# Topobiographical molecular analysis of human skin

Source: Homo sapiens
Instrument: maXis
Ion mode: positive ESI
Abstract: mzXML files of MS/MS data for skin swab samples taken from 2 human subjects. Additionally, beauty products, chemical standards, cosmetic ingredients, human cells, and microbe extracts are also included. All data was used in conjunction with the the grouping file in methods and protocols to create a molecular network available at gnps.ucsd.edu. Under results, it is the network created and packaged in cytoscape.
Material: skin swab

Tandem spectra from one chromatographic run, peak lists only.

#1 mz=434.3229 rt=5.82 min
Product m/z: 109.083, 145.099, 272.196, 303.113, 303.244, 305.162, 321.144, 355.163, 368.230, 391.292, 417.279, 417.374, 431.289, 432.740
I: 67, 87, 70, 67, 63, 67, 63, 77, 73, 73, 100, 73, 60, 63

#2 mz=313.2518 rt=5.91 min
Product m/z: 105.033, 117.094, 123.114, 125.061, 125.094, 149.059, 150.055, 151.150, 161.129, 165.018, 171.098, 183.135, 230.983, 277.201
I: 63, 32, 27, 32, 41, 100, 31, 23, 23, 33, 23, 30, 31, 26

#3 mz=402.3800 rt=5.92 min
Product m/z: 123.039, 144.076, 155.100, 161.098, 166.047, 177.111, 221.136, 283.263, 284.266, 296.295, 345.281, 353.214, 400.340
I: 2, 2, 2, 2, 2, 3, 3, 100, 22, 3, 2, 2, 7

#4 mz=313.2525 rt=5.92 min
Product m/z: 97.064, 105.034, 106.086, 149.059, 159.985, 181.088, 193.118, 197.100, 223.137, 229.074, 230.101, 253.020, 269.187, 278.189
I: 25, 24, 26, 100, 26, 25, 30, 24, 32, 27, 25, 25, 28, 23

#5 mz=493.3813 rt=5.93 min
Product m/z: 133.085, 185.188, 221.140, 295.682, 414.764, 417.234, 476.330, 484.839, 485.342, 485.842, 487.315, 487.815, 488.315, 490.345
I: 17, 17, 18, 19, 22, 21, 18, 100, 76, 21, 46, 47, 16, 27

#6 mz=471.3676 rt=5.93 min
Product m/z: 133.085, 229.221, 377.211, 384.237, 392.750, 418.805, 454.814, 462.828, 463.210, 463.331, 463.835, 465.303, 465.808, 468.366
I: 13, 13, 9, 10, 14, 9, 16, 100, 9, 42, 20, 37, 20, 11

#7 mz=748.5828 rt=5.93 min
Product m/z: 133.087, 159.109, 163.079, 177.114, 192.919, 229.214, 241.188, 270.156, 310.194, 493.384, 599.432, 731.515, 732.521, 733.521
I: 23, 15, 15, 26, 15, 30, 15, 15, 19, 16, 21, 100, 54, 15

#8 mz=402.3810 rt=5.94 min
Product m/z: 166.053, 231.142, 283.263, 284.266, 285.268, 338.271
I: 3, 2, 100, 20, 2, 4

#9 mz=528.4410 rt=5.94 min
Product m/z: 133.087, 177.113, 178.117, 185.190, 221.138, 229.216, 265.167, 273.243, 340.293, 371.227, 423.333, 511.384, 512.389, 513.387
I: 14, 16, 8, 9, 13, 16, 8, 10, 14, 19, 7, 100, 36, 15

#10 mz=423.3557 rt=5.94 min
Product m/z: 121.104, 133.086, 177.114, 185.191, 229.215, 253.154, 263.131, 273.242, 283.174, 322.311, 323.314, 365.133, 379.307, 421.278
I: 3, 16, 5, 4, 5, 7, 3, 4, 9, 100, 20, 5, 6, 4

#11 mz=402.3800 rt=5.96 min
Product m/z: 108.088, 147.120, 166.053, 176.109, 193.142, 221.144, 272.252, 273.247, 283.263, 284.266, 292.906, 318.186, 337.099, 400.341
I: 2, 3, 4, 3, 3, 4, 2, 3, 100, 28, 2, 3, 3, 19

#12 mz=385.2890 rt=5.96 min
Product m/z: 94.057, 130.051, 135.116, 138.088, 141.130, 147.078, 196.094, 237.220, 238.218, 254.137, 267.155, 296.692, 309.172, 348.673
I: 15, 23, 15, 44, 15, 22, 100, 13, 12, 16, 14, 12, 18, 15

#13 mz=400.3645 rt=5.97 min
Product m/z: 112.076, 113.079, 132.110, 144.102, 175.108, 176.110, 197.189, 239.234, 283.263, 284.264, 331.404, 341.268, 380.311, 381.309
I: 19, 7, 8, 8, 50, 7, 7, 8, 100, 19, 8, 13, 9, 8

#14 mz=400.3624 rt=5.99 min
Product m/z: 110.071, 112.076, 116.073, 129.101, 144.100, 175.108, 283.265, 284.265, 339.303, 341.265, 373.153, 375.273, 381.309, 382.320
I: 21, 72, 19, 31, 20, 100, 31, 19, 23, 19, 26, 20, 54, 29

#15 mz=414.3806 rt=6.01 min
Product m/z: 132.100, 157.104, 159.072, 196.102, 257.186, 263.138, 309.279, 323.142, 357.685, 369.183, 396.298, 397.305, 412.290, 412.339
I: 70, 36, 47, 36, 37, 42, 59, 36, 36, 81, 37, 56, 36, 100

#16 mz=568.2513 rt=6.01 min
Product m/z: 105.035, 106.036, 149.060, 150.064, 193.087, 194.091, 195.084, 227.131, 261.106, 306.177, 309.218, 341.104, 342.104, 343.110
I: 25, 13, 100, 22, 63, 12, 8, 8, 11, 8, 8, 71, 9, 8

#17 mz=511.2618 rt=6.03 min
Product m/z: 227.200, 378.177, 379.191, 380.197, 392.201, 393.204, 394.207, 408.223, 437.200, 438.201, 449.795, 451.216, 452.224, 453.220
I: 19, 19, 39, 52, 33, 100, 21, 20, 17, 24, 19, 34, 86, 18

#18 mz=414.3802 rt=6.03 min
Product m/z: 132.102, 168.101, 175.107, 176.107, 196.095, 228.905, 232.141, 268.075, 269.249, 353.272, 369.184, 392.196, 411.325, 412.341
I: 29, 27, 83, 36, 46, 27, 26, 31, 24, 31, 35, 26, 35, 100

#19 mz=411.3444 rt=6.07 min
Product m/z: 105.033, 112.075, 129.100, 130.050, 159.076, 175.108, 176.108, 177.096, 237.222, 351.297, 352.294, 393.310, 394.312, 397.309
I: 5, 40, 10, 7, 6, 100, 15, 4, 4, 15, 6, 28, 7, 10

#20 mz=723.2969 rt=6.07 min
Product m/z: 115.029, 145.097, 221.132, 251.144, 257.071, 327.279, 365.135, 381.109, 382.115, 383.106, 383.204, 473.683, 485.223, 537.336
I: 4, 3, 3, 3, 3, 4, 4, 100, 34, 15, 3, 3, 4, 3

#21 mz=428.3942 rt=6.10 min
Product m/z: 105.031, 147.114, 165.166, 211.103, 279.081, 298.207, 309.279, 310.280, 333.092, 367.276, 368.253, 381.091, 409.301, 426.356
I: 5, 4, 5, 5, 4, 5, 100, 30, 4, 5, 5, 6, 6, 60

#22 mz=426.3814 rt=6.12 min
Product m/z: 113.066, 117.002, 126.094, 128.896, 159.075, 163.075, 251.240, 309.278, 310.283, 360.175, 409.302, 410.305, 411.312, 424.180
I: 23, 46, 32, 25, 70, 28, 36, 100, 49, 24, 86, 28, 29, 28

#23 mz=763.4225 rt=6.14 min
Product m/z: 141.085, 197.014, 221.054, 356.246, 365.135, 366.141, 377.134, 420.188, 421.231, 422.235, 436.096, 437.082, 481.246, 761.226
I: 9, 14, 9, 9, 44, 13, 9, 12, 100, 28, 14, 10, 9, 12

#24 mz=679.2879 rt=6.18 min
Product m/z: 163.079, 166.090, 179.002, 225.125, 273.174, 280.121, 327.168, 337.103, 337.198, 338.109, 339.113, 365.135, 366.137, 667.932
I: 8, 7, 6, 7, 6, 6, 7, 34, 6, 7, 7, 100, 35, 9

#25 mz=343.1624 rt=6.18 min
Product m/z: 105.033, 137.126, 163.075, 164.078, 165.082, 172.973, 204.139, 239.136, 264.277, 294.319, 301.115, 302.949, 307.269, 312.182
I: 38, 4, 100, 14, 8, 3, 3, 3, 3, 3, 3, 4, 3, 3

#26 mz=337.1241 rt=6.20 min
Product m/z: 118.062, 163.073, 174.992, 219.101, 245.994, 277.175, 289.695, 298.131, 319.187, 335.186
I: 96, 80, 84, 100, 80, 92, 76, 76, 76, 84

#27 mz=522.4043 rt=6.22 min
Product m/z: 98.983, 133.087, 221.081, 227.201, 260.176, 351.258, 377.217, 497.111, 513.863, 514.361, 514.855, 516.338, 516.753, 517.341
I: 13, 32, 12, 18, 12, 13, 16, 15, 100, 77, 38, 28, 12, 21

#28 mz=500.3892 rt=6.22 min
Product m/z: 133.085, 177.112, 221.139, 333.188, 403.187, 406.245, 415.759, 491.845, 492.350, 492.851, 494.330, 494.830, 497.345, 498.394
I: 13, 11, 10, 9, 9, 11, 9, 100, 57, 20, 34, 25, 9, 9

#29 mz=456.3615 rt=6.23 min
Product m/z: 133.086, 177.109, 243.147, 243.233, 362.221, 370.738, 447.822, 448.323, 448.825, 449.321, 450.299, 450.802, 451.300, 454.391
I: 9, 9, 9, 13, 12, 10, 100, 62, 23, 11, 67, 25, 14, 17

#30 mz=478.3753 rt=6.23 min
Product m/z: 133.085, 177.114, 265.167, 393.255, 395.246, 411.167, 412.174, 469.835, 470.336, 470.835, 471.329, 472.311, 472.813, 476.299
I: 15, 18, 12, 14, 12, 18, 18, 100, 83, 43, 30, 44, 55, 12

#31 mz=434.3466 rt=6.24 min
Product m/z: 133.082, 177.106, 340.209, 348.720, 351.198, 351.713, 393.159, 411.175, 417.291, 425.807, 426.307, 426.813, 428.286, 428.788
I: 18, 19, 21, 23, 10, 11, 13, 11, 13, 96, 59, 26, 100, 52

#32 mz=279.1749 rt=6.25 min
Product m/z: 91.050, 93.069, 121.027, 149.023, 150.029, 151.030, 167.034, 167.140, 174.136, 206.081, 245.225, 261.219, 263.233, 275.149
I: 7, 6, 21, 100, 13, 7, 10, 6, 6, 6, 6, 6, 8, 6

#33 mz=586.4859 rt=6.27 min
Product m/z: 133.085, 155.181, 177.112, 222.143, 243.230, 309.190, 327.199, 365.137, 415.249, 490.301, 525.395, 569.425, 570.434, 571.428
I: 17, 17, 12, 11, 10, 9, 16, 23, 31, 14, 10, 100, 32, 21

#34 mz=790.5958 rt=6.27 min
Product m/z: 149.097, 173.130, 189.045, 195.773, 221.144, 227.201, 228.202, 255.234, 271.219, 276.159, 309.193, 485.302, 595.328, 773.518
I: 3, 5, 3, 4, 3, 100, 14, 6, 4, 4, 5, 4, 5, 12

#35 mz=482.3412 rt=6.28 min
Product m/z: 95.090, 105.069, 177.112, 227.203, 245.147, 257.144, 261.135, 275.154, 283.263, 284.267, 402.358, 403.364, 439.304, 443.197
I: 9, 9, 11, 10, 14, 22, 11, 11, 100, 33, 20, 15, 14, 11

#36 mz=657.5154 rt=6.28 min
Product m/z: 131.070, 133.089, 199.204, 221.135, 227.202, 228.204, 243.232, 265.162, 287.262, 359.276, 503.303, 641.448, 642.446, 655.424
I: 5, 8, 7, 8, 100, 16, 10, 5, 14, 7, 7, 24, 6, 6

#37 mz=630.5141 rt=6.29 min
Product m/z: 117.090, 133.085, 177.113, 221.140, 243.232, 265.165, 287.258, 337.107, 353.216, 371.223, 525.398, 613.451, 614.453, 615.462
I: 8, 18, 23, 13, 17, 9, 16, 9, 6, 7, 7, 100, 34, 11

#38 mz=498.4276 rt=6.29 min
Product m/z: 133.086, 177.110, 178.112, 199.205, 221.143, 239.153, 243.231, 287.260, 288.255, 327.201, 328.205, 481.373, 482.377, 483.380
I: 20, 18, 6, 9, 12, 10, 18, 7, 6, 21, 8, 100, 34, 14

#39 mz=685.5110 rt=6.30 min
Product m/z: 125.094, 133.086, 161.114, 177.112, 178.120, 221.139, 227.201, 228.203, 265.167, 271.227, 309.190, 316.265, 334.258, 359.278
I: 3, 7, 4, 3, 2, 5, 100, 23, 3, 6, 4, 3, 2, 5

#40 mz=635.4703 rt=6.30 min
Product m/z: 136.118, 161.103, 186.117, 239.140, 246.244, 251.091, 255.230, 276.166, 337.101, 343.167, 365.138, 366.134, 631.471, 632.489
I: 44, 44, 52, 44, 50, 56, 48, 62, 70, 44, 98, 52, 68, 100

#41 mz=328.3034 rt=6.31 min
Product m/z: 100.075, 101.063, 135.044, 147.074, 161.098, 183.177, 241.052, 243.205, 263.118, 268.274, 279.061, 285.277, 292.110, 318.140
I: 100, 9, 6, 6, 7, 12, 7, 7, 6, 6, 6, 12, 8, 7

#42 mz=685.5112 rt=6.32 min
Product m/z: 121.100, 133.086, 178.120, 212.151, 227.134, 227.200, 228.203, 294.156, 323.152, 351.206, 427.256, 619.412, 681.952, 683.771
I: 8, 12, 9, 8, 8, 100, 13, 8, 8, 9, 8, 11, 8, 8

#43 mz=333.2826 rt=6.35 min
Product m/z: 92.055, 111.110, 138.091, 149.058, 183.116, 199.173, 211.178, 227.021, 227.200, 228.202, 228.232, 257.243, 263.163, 316.267
I: 7, 6, 14, 23, 7, 6, 6, 5, 100, 29, 8, 9, 6, 7

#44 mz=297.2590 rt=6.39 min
Product m/z: 109.102, 123.116, 141.126, 151.145, 169.159, 170.161, 183.137, 184.139, 251.237, 252.239, 257.247, 261.221, 275.249, 279.231
I: 12, 14, 22, 12, 35, 13, 100, 21, 82, 18, 27, 11, 15, 22

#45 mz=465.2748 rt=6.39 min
Product m/z: 95.084, 105.071, 107.086, 117.092, 141.115, 197.114, 221.134, 227.198, 323.249, 340.190, 385.294, 386.297, 445.379, 463.308
I: 7, 7, 7, 9, 7, 8, 8, 29, 7, 7, 100, 46, 7, 26

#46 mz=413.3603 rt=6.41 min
Product m/z: 96.093, 98.059, 112.076, 121.062, 130.047, 175.108, 176.110, 271.149, 280.148, 353.313, 369.164, 370.165, 387.164, 395.327
I: 11, 17, 39, 9, 10, 100, 16, 14, 11, 16, 13, 11, 11, 34

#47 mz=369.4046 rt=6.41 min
Product m/z: 105.028, 120.086, 132.107, 263.079, 266.243, 279.237, 289.148, 294.224, 312.252, 324.330, 333.144, 349.208, 367.150, 367.221
I: 57, 50, 48, 50, 52, 52, 48, 48, 88, 100, 79, 60, 55, 48

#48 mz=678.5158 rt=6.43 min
Product m/z: 117.090, 177.105, 225.128, 270.843, 335.269, 337.107, 365.135, 379.154, 385.145, 423.799, 643.448, 661.454, 662.463, 675.747
I: 21, 39, 21, 22, 25, 67, 100, 27, 24, 22, 25, 32, 31, 23

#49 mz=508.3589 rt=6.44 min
Product m/z: 181.117, 209.129, 227.197, 227.923, 239.155, 258.920, 309.278, 310.281, 384.120, 428.243, 428.376, 449.787, 471.319, 506.359
I: 11, 11, 15, 12, 14, 11, 100, 65, 12, 11, 57, 14, 12, 13

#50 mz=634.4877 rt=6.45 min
Product m/z: 91.060, 131.067, 155.074, 177.108, 217.102, 221.138, 265.168, 291.232, 337.105, 338.108, 365.141, 403.210, 617.424, 618.426
I: 29, 23, 22, 28, 24, 31, 30, 35, 37, 43, 32, 30, 100, 66

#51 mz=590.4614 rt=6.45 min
Product m/z: 121.062, 133.085, 144.095, 145.066, 147.084, 177.111, 278.736, 292.235, 353.217, 359.209, 447.256, 573.399, 574.401, 575.419
I: 38, 36, 24, 27, 43, 54, 27, 54, 25, 28, 28, 100, 83, 30

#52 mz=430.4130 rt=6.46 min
Product m/z: 133.101, 141.085, 149.131, 166.057, 201.109, 211.092, 232.178, 311.294, 312.295, 313.299, 325.336, 393.300, 405.145, 428.370
I: 8, 9, 10, 8, 8, 8, 11, 100, 24, 10, 9, 9, 9, 20

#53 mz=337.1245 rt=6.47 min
Product m/z: 100.074, 105.004, 107.080, 115.087, 138.091, 142.935, 156.989, 251.239, 261.232, 263.247, 298.303, 314.216, 319.276, 334.232
I: 92, 81, 85, 96, 77, 100, 77, 92, 77, 88, 100, 73, 73, 73

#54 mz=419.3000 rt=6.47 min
Product m/z: 99.060, 136.074, 137.059, 163.075, 164.080, 166.996, 172.999, 182.082, 182.119, 326.772, 365.328, 372.158, 383.320, 416.379
I: 25, 21, 28, 100, 23, 21, 21, 46, 24, 26, 21, 23, 35, 24

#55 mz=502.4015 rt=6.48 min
Product m/z: 133.087, 150.074, 177.114, 230.155, 291.228, 335.254, 359.206, 360.211, 407.336, 424.359, 441.302, 485.348, 486.352, 487.347
I: 19, 8, 22, 8, 20, 11, 51, 20, 31, 22, 10, 100, 32, 12

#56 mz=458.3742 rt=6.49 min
Product m/z: 116.060, 121.069, 121.102, 133.086, 165.092, 221.141, 315.179, 316.186, 324.258, 335.255, 339.216, 397.304, 441.319, 442.322
I: 6, 6, 6, 11, 9, 7, 100, 21, 6, 11, 6, 7, 45, 19

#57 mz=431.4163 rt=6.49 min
Product m/z: 133.083, 177.108, 194.022, 282.282, 309.284, 311.105, 311.293, 312.296, 341.266, 345.203, 354.193, 428.365, 429.319, 429.390
I: 4, 5, 4, 4, 5, 4, 100, 16, 5, 5, 5, 6, 46, 6

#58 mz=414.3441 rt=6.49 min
Product m/z: 91.055, 121.064, 133.086, 136.074, 165.031, 182.083, 209.118, 238.233, 271.156, 272.159, 291.229, 370.159, 397.297, 398.297
I: 8, 9, 12, 13, 9, 16, 17, 9, 100, 33, 8, 8, 37, 12

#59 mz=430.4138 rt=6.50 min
Product m/z: 102.064, 115.076, 144.076, 181.123, 233.127, 285.156, 311.294, 312.297, 313.293, 325.319, 329.183, 395.938, 409.217, 428.371
I: 6, 5, 5, 5, 7, 5, 100, 13, 8, 5, 6, 6, 6, 44

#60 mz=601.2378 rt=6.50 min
Product m/z: 105.034, 133.085, 194.089, 227.202, 233.078, 234.083, 281.251, 283.261, 299.258, 301.275, 381.095, 479.175, 480.169, 598.427
I: 18, 14, 12, 10, 100, 16, 10, 68, 12, 11, 76, 19, 16, 12
